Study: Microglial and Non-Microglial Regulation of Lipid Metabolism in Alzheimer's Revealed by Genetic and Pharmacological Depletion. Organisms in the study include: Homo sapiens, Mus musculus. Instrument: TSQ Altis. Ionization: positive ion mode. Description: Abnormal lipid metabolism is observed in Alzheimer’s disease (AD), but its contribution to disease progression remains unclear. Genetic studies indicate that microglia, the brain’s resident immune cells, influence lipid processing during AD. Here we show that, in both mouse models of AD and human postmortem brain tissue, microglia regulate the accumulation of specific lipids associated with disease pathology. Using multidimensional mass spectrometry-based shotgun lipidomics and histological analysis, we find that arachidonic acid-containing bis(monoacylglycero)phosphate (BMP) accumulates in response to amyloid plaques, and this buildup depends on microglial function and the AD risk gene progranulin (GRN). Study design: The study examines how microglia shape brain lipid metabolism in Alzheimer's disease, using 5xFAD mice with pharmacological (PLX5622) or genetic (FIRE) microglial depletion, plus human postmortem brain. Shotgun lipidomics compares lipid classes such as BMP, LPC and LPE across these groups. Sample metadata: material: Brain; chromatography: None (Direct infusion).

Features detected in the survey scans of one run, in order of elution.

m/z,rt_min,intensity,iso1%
777.9,0.91,3.7e5,-
638.7,0.91,3.2e5,-
721.6,0.91,2.6e5,-
570.9,0.92,7.1e5,-
952.5,0.92,5.0e5,79
614.4,0.92,3.4e5,-
590.8,0.92,3.2e5,-
936.5,0.92,3.1e5,-
830.9,0.92,2.9e5,-
580.6,0.92,2.7e5,-
984.1,0.92,2.7e5,-
846.7,0.93,4.5e5,-
601.2,0.93,3.5e5,-
608.3,0.93,3.4e5,-
610.2,0.93,3.4e5,-
934.5,0.93,3.1e5,86
876.2,0.93,3.1e5,-
974.6,0.93,3.0e5,-
921.6,0.93,2.8e5,87
964.9,0.93,2.6e5,-
530.8,0.93,2.6e5,-
997.2,0.93,2.5e5,-
895.0,0.93,2.5e5,-
553.3,0.94,8.9e5,-
688.7,0.94,6.0e5,-
690.5,0.94,4.6e5,-
730.6,0.94,4.1e5,-
522.4,0.94,3.7e5,-
579.6,0.94,3.2e5,-
883.5,0.94,3.1e5,-
951.5,0.94,3.1e5,-
905.2,0.94,2.9e5,75
628.8,0.94,2.7e5,-
989.6,0.94,2.5e5,-
907.7,0.94,2.4e5,-
544.4,0.95,3.9e5,-
687.1,0.95,3.7e5,-
582.4,0.95,3.7e5,-
715.3,0.95,3.0e5,-
933.5,0.95,2.8e5,-
